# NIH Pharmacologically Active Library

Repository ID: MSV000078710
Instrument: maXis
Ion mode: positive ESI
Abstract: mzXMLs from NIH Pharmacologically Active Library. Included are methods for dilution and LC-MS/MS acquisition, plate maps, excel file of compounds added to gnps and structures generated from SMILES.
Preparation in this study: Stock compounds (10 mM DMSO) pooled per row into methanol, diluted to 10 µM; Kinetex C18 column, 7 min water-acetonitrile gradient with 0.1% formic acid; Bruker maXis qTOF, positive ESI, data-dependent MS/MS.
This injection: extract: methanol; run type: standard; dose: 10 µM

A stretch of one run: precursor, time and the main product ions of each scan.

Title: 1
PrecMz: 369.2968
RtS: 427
moz: [95.086, 112.987, 135.082, 140.998, 144.082, 160.975, 173.080, 175.147, 175.980, 177.128, 204.001, 207.089, 242.140, 268.975, 285.016, 319.152, 339.319, 349.226, 351.227, 369.298]
ab: [66, 87, 69, 65, 38, 54, 56, 59, 45, 56, 37, 66, 38, 25, 38, 49, 58, 44, 44, 100]

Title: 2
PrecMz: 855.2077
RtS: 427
moz: [189.054, 207.037, 210.084, 232.957, 255.049, 281.055, 297.927, 298.137, 301.214, 302.818, 309.144, 311.125, 313.273, 355.062, 383.039, 387.179, 409.312, 479.811, 497.169, 503.839, 519.327, 537.385, 543.335, 561.154, 579.874, 591.323, 613.904, 634.133, 680.474, 710.718, 754.548, 808.008, 851.599, 852.569, 853.558, 855.210]
ab: [15, 24, 17, 20, 15, 19, 24, 15, 15, 19, 20, 20, 21, 26, 16, 18, 19, 18, 20, 17, 24, 18, 16, 17, 16, 15, 17, 16, 19, 17, 15, 20, 15, 19, 28, 100]

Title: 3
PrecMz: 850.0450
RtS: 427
moz: [115.076, 135.003, 184.893, 208.041, 219.172, 223.063, 225.043, 226.046, 269.772, 285.016, 299.041, 329.239, 340.904, 341.015, 355.064, 356.065, 358.934, 359.024, 371.114, 376.338, 387.763, 392.875, 398.282, 404.286, 419.975, 483.257, 523.961, 543.958, 564.010, 564.994, 675.977, 676.974, 693.986, 736.393, 807.991, 808.999]
ab: [13, 14, 15, 19, 29, 13, 14, 14, 13, 13, 16, 14, 13, 16, 24, 17, 14, 13, 14, 17, 14, 13, 13, 15, 18, 16, 15, 13, 14, 20, 24, 17, 14, 13, 100, 22]

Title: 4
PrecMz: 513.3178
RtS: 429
moz: [119.083, 129.080, 133.100, 143.004, 167.069, 184.885, 187.018, 187.152, 191.112, 199.155, 226.951, 230.874, 234.158, 249.143, 249.926, 259.089, 264.179, 287.123, 287.181, 301.145, 321.014, 330.114, 341.129, 343.176, 353.315, 363.784, 365.156, 393.254, 395.107, 402.108, 435.219, 439.235, 455.279, 511.327, 511.368, 511.512]
ab: [73, 79, 82, 62, 66, 75, 54, 61, 88, 75, 80, 57, 75, 93, 100, 71, 75, 70, 54, 62, 64, 66, 59, 64, 66, 66, 61, 66, 62, 66, 75, 61, 57, 75, 61, 57]

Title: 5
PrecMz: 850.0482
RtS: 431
moz: [158.959, 160.014, 175.983, 216.952, 219.175, 223.064, 227.041, 254.977, 266.998, 274.893, 281.056, 282.054, 299.063, 325.164, 329.171, 348.981, 350.150, 355.073, 356.059, 359.930, 361.238, 371.111, 439.160, 495.015, 501.122, 563.990, 583.504, 585.939, 673.644, 675.980, 685.431, 695.005, 778.496, 807.995, 809.010, 846.561]
ab: [26, 24, 18, 18, 20, 20, 19, 23, 23, 20, 25, 23, 18, 24, 20, 18, 18, 40, 26, 18, 25, 20, 24, 20, 19, 30, 18, 20, 26, 27, 27, 18, 23, 100, 38, 23]

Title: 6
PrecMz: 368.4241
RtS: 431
moz: [111.049, 130.934, 148.034, 150.136, 174.011, 184.880, 202.993, 204.955, 211.135, 229.067, 244.170, 250.969, 272.187, 298.075, 299.055, 310.181, 324.325, 364.255, 368.421]
ab: [30, 27, 11, 25, 22, 23, 22, 30, 18, 19, 7, 27, 21, 23, 27, 32, 22, 19, 100]

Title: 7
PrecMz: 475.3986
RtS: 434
moz: [104.984, 121.013, 122.010, 122.999, 136.853, 137.010, 139.020, 147.036, 155.021, 161.063, 171.015, 172.016, 173.049, 173.088, 184.891, 185.148, 189.016, 197.138, 200.063, 203.090, 205.107, 221.109, 223.121, 225.105, 241.110, 246.202, 247.979, 253.193, 278.163, 312.235, 344.150, 355.297, 391.327, 399.200, 405.272, 456.414]
ab: [24, 97, 17, 20, 16, 100, 16, 20, 18, 22, 32, 21, 16, 19, 18, 18, 23, 20, 16, 19, 18, 14, 21, 15, 17, 21, 22, 25, 15, 18, 15, 22, 19, 20, 16, 15]

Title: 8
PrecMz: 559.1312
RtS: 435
moz: [110.078, 158.926, 164.902, 168.051, 184.891, 209.029, 211.153, 215.096, 216.991, 217.150, 221.074, 225.027, 225.057, 230.974, 268.000, 269.005, 275.213, 301.050, 301.079, 329.185, 341.261, 342.001, 380.069, 387.274, 389.309, 402.747, 417.255, 438.668, 476.144, 500.481, 556.027, 557.267, 557.347, 559.131]
ab: [18, 16, 14, 16, 15, 18, 17, 15, 14, 13, 15, 15, 17, 16, 14, 13, 13, 17, 17, 15, 15, 14, 14, 14, 18, 16, 14, 18, 16, 13, 20, 18, 14, 100]

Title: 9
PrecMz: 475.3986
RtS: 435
moz: [109.082, 111.864, 115.067, 118.997, 121.015, 122.009, 123.005, 123.992, 131.003, 137.008, 139.006, 139.022, 149.041, 153.002, 154.004, 155.017, 171.031, 176.927, 179.081, 184.892, 205.106, 206.113, 223.123, 235.134, 239.084, 313.210, 342.789, 363.997, 372.725, 374.291, 401.981, 458.189, 463.324, 472.252, 472.324, 472.369]
ab: [22, 25, 38, 25, 100, 28, 25, 31, 25, 72, 28, 31, 30, 71, 36, 25, 31, 38, 33, 23, 28, 34, 33, 27, 27, 31, 23, 23, 25, 33, 25, 26, 27, 23, 29, 26]

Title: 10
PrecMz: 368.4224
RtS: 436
moz: [119.092, 131.089, 133.013, 142.163, 147.113, 165.898, 177.168, 193.101, 193.234, 197.063, 202.107, 209.044, 224.144, 248.986, 250.963, 252.153, 255.065, 261.173, 264.111, 267.000, 269.201, 270.001, 281.215, 283.030, 285.147, 286.877, 298.082, 299.060, 310.307, 322.221, 323.186, 326.130, 339.128, 364.776, 366.313, 368.422]
ab: [19, 12, 13, 6, 11, 9, 21, 13, 16, 17, 21, 15, 12, 14, 7, 5, 11, 16, 13, 16, 13, 4, 15, 13, 7, 17, 8, 15, 13, 5, 17, 9, 6, 15, 12, 100]

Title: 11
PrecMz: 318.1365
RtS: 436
moz: [105.070, 106.055, 106.082, 108.090, 114.010, 115.013, 116.006, 120.083, 121.062, 123.996, 129.067, 132.958, 133.101, 135.117, 141.023, 141.099, 142.027, 143.019, 143.083, 144.033, 144.987, 146.078, 148.112, 161.097, 162.103, 163.103, 173.109, 173.993, 182.063, 192.162, 202.155, 227.155, 236.901, 247.103, 261.128, 290.086]
ab: [10, 11, 9, 9, 51, 11, 28, 18, 9, 11, 9, 10, 30, 11, 100, 10, 21, 34, 11, 12, 11, 10, 10, 43, 10, 10, 14, 10, 12, 10, 12, 10, 11, 12, 10, 14]

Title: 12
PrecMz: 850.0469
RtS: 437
moz: [156.098, 161.099, 167.059, 192.121, 223.066, 240.295, 267.009, 269.992, 285.004, 286.015, 287.012, 297.079, 299.062, 324.927, 355.076, 356.079, 356.401, 365.270, 368.797, 369.206, 372.837, 401.973, 411.934, 415.022, 463.174, 471.962, 482.208, 510.743, 543.697, 543.968, 565.046, 583.980, 807.998, 808.274, 808.999, 810.002]
ab: [21, 20, 20, 17, 29, 29, 23, 17, 18, 17, 18, 17, 26, 17, 32, 17, 20, 20, 20, 17, 18, 18, 18, 17, 18, 20, 20, 20, 19, 17, 17, 18, 100, 18, 30, 20]

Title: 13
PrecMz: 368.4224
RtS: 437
moz: [119.090, 123.098, 126.124, 137.055, 137.952, 138.108, 156.091, 171.117, 174.108, 175.073, 182.899, 186.165, 198.931, 202.115, 222.125, 239.112, 250.118, 261.089, 278.150, 286.146, 288.988, 298.079, 299.062, 311.125, 313.175, 323.161, 334.118, 339.862, 350.269, 351.283, 352.194, 355.211, 358.889, 366.298, 366.390, 368.422]
ab: [28, 15, 26, 25, 21, 12, 24, 18, 18, 19, 27, 21, 24, 23, 32, 14, 22, 19, 20, 21, 6, 20, 15, 27, 15, 20, 13, 13, 15, 19, 19, 19, 21, 20, 21, 100]

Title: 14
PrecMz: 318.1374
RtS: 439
moz: [95.099, 105.072, 106.054, 108.084, 114.009, 115.014, 116.009, 120.083, 121.108, 133.097, 134.101, 138.092, 141.024, 142.024, 143.017, 144.027, 144.828, 150.100, 161.096, 162.098, 173.133, 178.127, 179.123, 180.985, 200.946, 209.925, 210.121, 215.075, 248.167, 260.135, 262.190, 298.106, 300.199, 316.229]
ab: [20, 19, 14, 12, 42, 29, 17, 14, 12, 39, 12, 18, 100, 29, 29, 15, 8, 17, 13, 12, 13, 13, 13, 12, 10, 12, 11, 15, 16, 12, 15, 12, 19, 12]

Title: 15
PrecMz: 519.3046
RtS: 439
moz: [111.042, 124.078, 136.060, 139.003, 162.910, 174.905, 177.120, 183.079, 184.891, 193.076, 239.090, 243.145, 245.213, 266.111, 269.988, 270.325, 284.264, 293.233, 299.090, 324.999, 331.127, 337.313, 369.355, 377.184, 387.180, 420.224, 437.256, 501.305, 501.412, 503.482, 504.402, 516.358, 516.412, 517.375, 517.503, 519.306]
ab: [20, 27, 28, 27, 31, 30, 26, 26, 30, 34, 19, 62, 22, 27, 23, 28, 28, 43, 25, 28, 24, 36, 23, 20, 22, 21, 21, 34, 29, 25, 43, 23, 27, 45, 33, 100]

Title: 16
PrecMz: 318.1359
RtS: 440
moz: [101.938, 103.965, 105.068, 109.067, 110.912, 114.011, 115.013, 116.002, 118.061, 120.085, 121.086, 123.994, 132.080, 133.104, 133.119, 135.054, 135.099, 140.977, 141.022, 142.028, 143.019, 143.081, 144.028, 146.074, 149.072, 150.129, 155.004, 161.097, 178.122, 232.143, 275.147, 277.145, 291.168, 302.175, 316.119]
ab: [9, 7, 17, 11, 9, 43, 15, 6, 6, 7, 6, 7, 9, 18, 11, 6, 6, 6, 100, 19, 34, 8, 8, 7, 11, 10, 7, 32, 18, 6, 6, 9, 8, 8, 10]

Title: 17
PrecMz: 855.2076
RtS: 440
moz: [136.074, 147.067, 165.084, 206.153, 223.022, 224.064, 239.094, 250.181, 251.187, 264.085, 269.988, 285.007, 287.009, 291.932, 301.062, 301.208, 341.074, 355.072, 356.067, 361.023, 381.293, 385.279, 408.303, 412.419, 419.021, 429.293, 464.404, 470.343, 553.608, 566.334, 642.415, 742.526, 830.046, 848.369, 853.507, 855.211]
ab: [8, 9, 9, 9, 8, 8, 8, 9, 9, 12, 9, 9, 16, 9, 13, 9, 9, 10, 9, 10, 14, 8, 8, 9, 9, 10, 9, 8, 9, 10, 9, 8, 9, 8, 8, 100]

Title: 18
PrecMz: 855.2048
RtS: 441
moz: [146.149, 147.055, 149.046, 177.110, 205.120, 207.031, 208.975, 223.063, 223.099, 225.046, 226.037, 282.053, 301.208, 359.055, 360.024, 362.298, 365.122, 374.117, 381.310, 385.240, 417.178, 430.094, 483.113, 493.249, 497.379, 527.351, 558.447, 561.404, 564.814, 583.407, 584.990, 613.312, 667.325, 749.043, 853.604, 855.203]
ab: [7, 7, 11, 8, 8, 8, 7, 11, 7, 14, 7, 12, 10, 7, 17, 8, 7, 8, 14, 7, 7, 7, 8, 7, 8, 8, 9, 9, 8, 7, 7, 7, 7, 8, 11, 100]

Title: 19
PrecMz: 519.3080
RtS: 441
moz: [125.096, 152.996, 164.103, 173.133, 179.174, 182.899, 184.896, 184.988, 187.084, 214.157, 227.041, 230.119, 233.127, 243.131, 252.064, 257.960, 270.312, 273.107, 274.144, 277.218, 299.059, 322.853, 326.152, 341.143, 345.192, 359.036, 370.776, 423.273, 433.162, 434.671, 463.277, 481.234, 482.296, 516.378, 517.388, 519.310]
ab: [43, 42, 41, 42, 30, 32, 35, 35, 32, 30, 35, 29, 43, 49, 36, 36, 26, 36, 27, 44, 34, 27, 32, 32, 40, 26, 28, 27, 27, 41, 29, 33, 29, 59, 89, 100]

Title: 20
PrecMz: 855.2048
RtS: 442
moz: [147.031, 149.038, 169.046, 223.064, 244.152, 246.996, 267.000, 267.991, 281.055, 285.023, 299.055, 341.027, 355.068, 356.051, 356.075, 357.058, 358.071, 362.199, 363.037, 363.124, 372.111, 375.088, 381.300, 382.136, 383.314, 390.150, 429.986, 430.079, 445.119, 496.306, 529.094, 629.536, 693.233, 694.423, 853.544, 855.206]
ab: [8, 8, 9, 9, 7, 7, 10, 9, 13, 9, 7, 9, 9, 8, 7, 14, 7, 7, 8, 7, 8, 7, 8, 7, 10, 9, 9, 9, 10, 10, 8, 7, 7, 7, 9, 100]

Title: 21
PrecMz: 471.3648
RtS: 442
moz: [137.004, 153.003, 170.150, 174.029, 184.891, 198.990, 200.881, 209.139, 212.073, 213.002, 214.215, 249.747, 250.062, 251.040, 251.067, 253.032, 270.001, 285.914, 293.246, 306.125, 307.041, 307.130, 313.203, 325.153, 330.223, 353.042, 357.104, 362.189, 363.188, 403.267, 418.248, 423.220, 464.057, 469.216, 469.470, 471.362]
ab: [22, 8, 8, 10, 10, 12, 9, 11, 10, 8, 10, 12, 57, 8, 8, 8, 7, 8, 10, 39, 10, 21, 8, 12, 9, 8, 9, 89, 25, 9, 9, 8, 8, 8, 9, 100]

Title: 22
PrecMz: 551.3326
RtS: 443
moz: [117.958, 134.066, 161.136, 166.943, 168.945, 175.991, 191.919, 207.132, 209.032, 244.164, 250.065, 250.177, 270.915, 274.936, 287.123, 298.911, 306.125, 313.182, 314.889, 320.943, 335.765, 339.187, 342.836, 352.803, 360.104, 363.223, 383.889, 388.210, 437.235, 467.334, 496.289, 499.259, 499.386, 509.875, 549.266, 549.338]
ab: [58, 40, 46, 41, 45, 69, 40, 40, 38, 48, 40, 66, 35, 47, 58, 52, 35, 38, 43, 53, 45, 37, 40, 40, 55, 35, 40, 54, 51, 42, 37, 35, 35, 40, 38, 100]

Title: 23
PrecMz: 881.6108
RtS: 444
moz: [150.089, 178.150, 197.975, 206.150, 221.174, 250.180, 255.240, 257.934, 266.891, 283.262, 307.226, 312.854, 330.266, 338.216, 346.921, 350.858, 355.068, 358.048, 359.055, 360.149, 365.278, 405.188, 407.121, 410.372, 421.318, 429.165, 470.105, 482.217, 488.311, 496.292, 497.298, 541.898, 544.128, 610.988, 723.531, 881.610]
ab: [18, 14, 13, 11, 11, 37, 14, 12, 12, 11, 11, 12, 11, 12, 11, 12, 12, 11, 14, 12, 13, 14, 12, 11, 11, 12, 15, 13, 11, 100, 17, 13, 11, 13, 12, 12]

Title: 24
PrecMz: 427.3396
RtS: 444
moz: [128.947, 132.071, 132.836, 133.051, 134.049, 135.050, 149.045, 151.047, 162.966, 167.051, 175.137, 197.074, 213.060, 215.943, 229.184, 259.208, 275.881, 279.173, 286.190, 286.217, 287.167, 307.198, 328.301, 331.225, 341.931, 341.986, 343.124, 364.392, 365.194, 368.247, 373.263, 386.260, 396.358, 397.318, 424.261, 427.336]
ab: [8, 20, 21, 30, 33, 37, 30, 27, 29, 30, 20, 23, 31, 29, 25, 17, 18, 53, 18, 37, 21, 35, 22, 30, 34, 21, 22, 30, 22, 14, 16, 24, 12, 16, 22, 100]

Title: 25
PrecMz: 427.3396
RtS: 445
moz: [127.833, 133.050, 134.050, 149.045, 151.045, 155.081, 159.011, 191.176, 213.081, 231.077, 265.842, 273.150, 278.246, 279.167, 281.132, 305.005, 314.759, 324.322, 329.241, 340.181, 379.255, 385.253, 387.274, 388.313, 392.237, 410.260, 412.375, 421.274, 424.330, 424.388, 425.221, 425.323, 427.337]
ab: [35, 20, 35, 100, 26, 35, 26, 14, 26, 27, 15, 34, 43, 26, 33, 32, 15, 35, 12, 28, 20, 45, 32, 13, 32, 32, 36, 11, 35, 39, 34, 23, 84]

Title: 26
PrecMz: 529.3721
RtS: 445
moz: [174.132, 174.937, 182.888, 183.996, 184.885, 206.937, 210.988, 225.102, 226.118, 232.086, 238.119, 254.129, 279.186, 293.179, 308.155, 317.207, 325.168, 338.257, 352.228, 360.890, 368.030, 378.101, 429.285, 431.391, 435.331, 456.130, 484.493, 498.249, 501.301, 501.782, 513.387, 524.974, 526.338, 527.233, 527.430, 529.368]
ab: [31, 24, 25, 24, 23, 22, 22, 26, 26, 29, 32, 19, 29, 24, 22, 24, 22, 27, 24, 21, 23, 26, 27, 21, 22, 19, 25, 22, 23, 24, 21, 19, 21, 22, 28, 100]

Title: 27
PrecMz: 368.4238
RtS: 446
moz: [99.047, 112.113, 121.099, 122.036, 137.098, 147.079, 154.071, 161.873, 176.985, 177.155, 190.060, 204.169, 218.013, 218.998, 223.242, 249.115, 257.193, 269.113, 276.039, 278.974, 285.013, 312.278, 319.113, 319.828, 336.977, 352.263, 356.908, 364.100, 366.195, 366.264, 368.425]
ab: [16, 13, 13, 17, 11, 22, 17, 16, 15, 11, 14, 14, 10, 12, 5, 11, 17, 15, 12, 15, 16, 12, 6, 4, 5, 11, 5, 13, 12, 13, 100]

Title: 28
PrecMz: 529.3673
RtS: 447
moz: [153.023, 158.099, 159.114, 165.082, 185.891, 193.124, 209.107, 211.130, 218.939, 223.070, 234.149, 236.097, 250.147, 260.777, 262.706, 278.156, 281.169, 284.261, 287.883, 329.182, 345.277, 373.167, 408.769, 413.289, 446.220, 462.254, 478.022, 487.296, 497.347, 509.359, 510.505, 526.420, 527.388, 529.374]
ab: [25, 20, 27, 19, 8, 12, 18, 20, 15, 25, 18, 17, 24, 30, 13, 16, 20, 22, 24, 35, 13, 19, 24, 22, 18, 9, 10, 19, 12, 17, 15, 27, 20, 100]

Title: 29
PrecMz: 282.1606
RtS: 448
moz: [100.049, 105.072, 107.054, 109.134, 117.062, 119.083, 120.028, 120.055, 123.081, 132.082, 133.067, 135.075, 137.000, 154.065, 155.074, 174.871, 180.083, 182.094, 183.069, 184.063, 185.109, 192.082, 195.071, 196.116, 197.118, 198.087, 206.105, 226.097, 227.099, 228.895, 238.093, 239.901, 249.106, 252.111, 266.123, 282.159]
ab: [18, 39, 21, 16, 22, 23, 18, 100, 26, 16, 32, 18, 19, 51, 20, 16, 23, 17, 40, 17, 18, 17, 17, 17, 15, 26, 17, 56, 25, 19, 23, 16, 15, 30, 23, 37]

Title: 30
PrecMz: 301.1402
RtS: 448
moz: [106.068, 130.061, 132.076, 144.850, 147.098, 155.080, 162.126, 164.009, 171.101, 185.117, 190.164, 195.109, 196.111, 198.123, 202.096, 207.083, 215.899, 218.189, 230.149, 231.158, 232.159, 233.900, 244.883, 246.186, 247.200, 248.990, 254.191, 263.148, 268.969, 281.165, 282.117, 285.134, 287.198, 298.347, 299.214, 299.334]
ab: [52, 51, 61, 56, 61, 85, 47, 42, 45, 44, 59, 45, 41, 48, 53, 61, 42, 46, 69, 100, 49, 36, 41, 39, 39, 35, 36, 60, 44, 60, 58, 45, 41, 39, 36, 41]

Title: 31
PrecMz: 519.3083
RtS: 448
moz: [106.970, 122.101, 149.050, 157.075, 160.977, 165.921, 174.066, 193.165, 215.110, 219.137, 223.070, 243.136, 246.140, 263.090, 275.144, 278.993, 283.225, 327.188, 342.325, 372.084, 385.162, 386.467, 388.128, 392.217, 401.271, 405.957, 413.252, 430.242, 440.333, 450.447, 463.388, 477.239, 480.292, 481.259, 481.750, 482.274]
ab: [62, 53, 52, 37, 58, 68, 67, 77, 61, 43, 47, 100, 51, 46, 51, 46, 42, 52, 48, 42, 39, 46, 38, 37, 44, 47, 53, 51, 37, 59, 49, 44, 42, 39, 43, 52]

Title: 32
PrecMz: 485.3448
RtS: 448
moz: [122.091, 129.984, 149.050, 167.023, 175.095, 186.858, 189.104, 211.118, 225.006, 231.062, 240.919, 244.074, 244.258, 246.099, 252.156, 258.190, 259.093, 261.208, 271.088, 304.213, 330.230, 331.174, 344.715, 442.005, 447.263, 468.333, 469.363, 471.335, 482.261, 482.475, 482.873, 483.065, 483.260, 483.332, 483.383, 485.345]
ab: [22, 20, 26, 23, 26, 16, 19, 6, 17, 18, 20, 28, 21, 26, 17, 27, 24, 21, 14, 18, 19, 17, 11, 23, 17, 22, 17, 26, 15, 15, 17, 10, 21, 14, 29, 100]

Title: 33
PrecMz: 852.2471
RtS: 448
moz: [119.001, 147.064, 149.043, 161.041, 167.056, 223.065, 224.064, 225.049, 280.928, 281.048, 285.012, 286.016, 287.010, 299.067, 331.914, 342.025, 355.075, 356.074, 357.064, 358.072, 359.036, 360.062, 371.105, 372.095, 391.819, 419.017, 429.089, 430.092, 503.294, 635.422, 654.498, 675.987, 700.842, 808.002, 809.018, 810.993]
ab: [16, 27, 30, 15, 15, 32, 19, 21, 17, 45, 42, 25, 20, 38, 18, 18, 72, 25, 30, 16, 22, 15, 31, 15, 16, 15, 30, 31, 17, 20, 19, 17, 21, 100, 19, 17]

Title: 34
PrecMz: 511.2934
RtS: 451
moz: [120.085, 127.056, 136.118, 149.131, 167.064, 182.891, 184.895, 193.146, 212.010, 221.189, 229.162, 230.162, 241.083, 249.810, 259.930, 265.128, 275.116, 290.224, 291.195, 299.100, 319.793, 335.094, 337.102, 338.096, 339.250, 341.221, 358.731, 364.818, 381.289, 384.162, 408.798, 471.236, 481.289, 482.261, 482.300, 511.294]
ab: [12, 13, 15, 20, 13, 14, 16, 16, 12, 14, 25, 14, 17, 12, 13, 20, 20, 17, 17, 17, 15, 19, 17, 12, 13, 14, 15, 17, 15, 18, 14, 16, 27, 14, 15, 100]

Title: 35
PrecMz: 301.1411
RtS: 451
moz: [106.066, 120.059, 160.097, 162.096, 174.094, 183.093, 185.115, 196.108, 198.129, 204.183, 222.123, 227.125, 230.150, 230.201, 230.881, 231.154, 240.123, 241.179, 244.992, 245.179, 254.189, 256.135, 256.170, 258.190, 259.186, 259.266, 271.079, 272.196, 273.213, 273.772, 277.160, 286.212, 287.217, 288.222, 299.203, 299.365]
ab: [18, 19, 17, 20, 21, 21, 18, 24, 20, 24, 18, 21, 21, 20, 20, 23, 21, 24, 18, 100, 18, 22, 27, 18, 23, 26, 20, 28, 19, 20, 26, 86, 39, 26, 20, 19]

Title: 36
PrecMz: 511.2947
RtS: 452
moz: [100.893, 106.064, 137.093, 151.115, 153.013, 171.977, 175.071, 184.953, 185.126, 198.101, 229.148, 229.181, 230.113, 258.837, 259.157, 262.123, 275.117, 275.203, 276.123, 276.870, 277.135, 333.686, 346.799, 363.272, 383.258, 387.814, 408.792, 428.210, 428.337, 439.368, 473.303, 508.393, 508.519, 509.367, 509.601, 511.299]
ab: [16, 15, 20, 25, 24, 23, 21, 21, 25, 16, 17, 18, 15, 16, 22, 18, 65, 15, 37, 19, 17, 19, 18, 18, 17, 17, 17, 19, 16, 15, 16, 20, 17, 16, 17, 100]

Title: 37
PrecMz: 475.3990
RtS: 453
moz: [118.999, 121.015, 121.103, 122.016, 123.012, 137.009, 143.033, 148.980, 151.020, 152.022, 153.002, 154.006, 154.999, 155.020, 159.089, 167.108, 171.016, 172.118, 173.004, 180.051, 198.087, 223.119, 241.104, 251.046, 252.064, 253.135, 296.908, 307.107, 308.113, 363.174, 378.275, 380.240, 403.231, 435.263, 436.278, 473.352]
ab: [33, 80, 21, 17, 22, 100, 22, 16, 19, 23, 28, 22, 17, 21, 20, 17, 43, 17, 18, 20, 22, 26, 22, 71, 16, 20, 16, 32, 17, 22, 25, 18, 19, 43, 20, 22]

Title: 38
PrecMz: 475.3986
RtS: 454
moz: [120.994, 121.015, 122.021, 122.990, 123.120, 134.994, 137.007, 138.008, 139.027, 147.115, 153.006, 155.013, 155.979, 157.020, 161.139, 171.013, 176.126, 182.103, 218.054, 225.030, 238.857, 251.046, 252.050, 263.048, 279.968, 305.098, 307.109, 308.110, 308.221, 345.169, 359.172, 363.170, 364.175, 401.218, 402.229, 473.334]
ab: [8, 34, 8, 7, 8, 6, 25, 12, 8, 7, 24, 8, 7, 7, 7, 13, 7, 8, 7, 7, 6, 100, 11, 7, 7, 6, 73, 16, 7, 12, 7, 25, 8, 12, 7, 9]

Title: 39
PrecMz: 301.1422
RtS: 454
moz: [97.907, 100.975, 120.085, 131.001, 170.062, 184.109, 184.888, 196.117, 202.115, 216.139, 225.147, 230.164, 233.176, 236.142, 240.135, 245.178, 256.172, 258.110, 258.184, 259.186, 259.211, 270.185, 272.164, 272.187, 272.193, 272.215, 273.205, 277.175, 283.128, 284.143, 284.194, 286.217, 287.224, 289.052, 293.110, 299.219]
ab: [27, 29, 22, 28, 27, 25, 41, 27, 27, 32, 26, 24, 25, 21, 24, 29, 27, 22, 23, 33, 33, 24, 29, 21, 20, 28, 37, 30, 32, 20, 32, 100, 61, 30, 26, 31]

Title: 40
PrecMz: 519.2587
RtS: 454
moz: [107.964, 150.114, 171.021, 183.988, 195.863, 203.104, 251.049, 251.136, 281.062, 301.059, 316.874, 339.979, 341.210, 342.247, 362.218, 362.991, 363.174, 376.906, 385.232, 386.198, 451.301, 461.193, 471.707, 473.382, 479.271, 480.196, 480.270, 481.277, 503.224, 505.239, 508.012, 510.518, 515.933, 516.793, 517.362, 519.261]
ab: [4, 6, 4, 5, 4, 5, 7, 10, 5, 6, 5, 4, 4, 6, 5, 6, 4, 4, 5, 5, 5, 5, 6, 4, 62, 5, 13, 10, 4, 4, 4, 6, 5, 6, 7, 100]
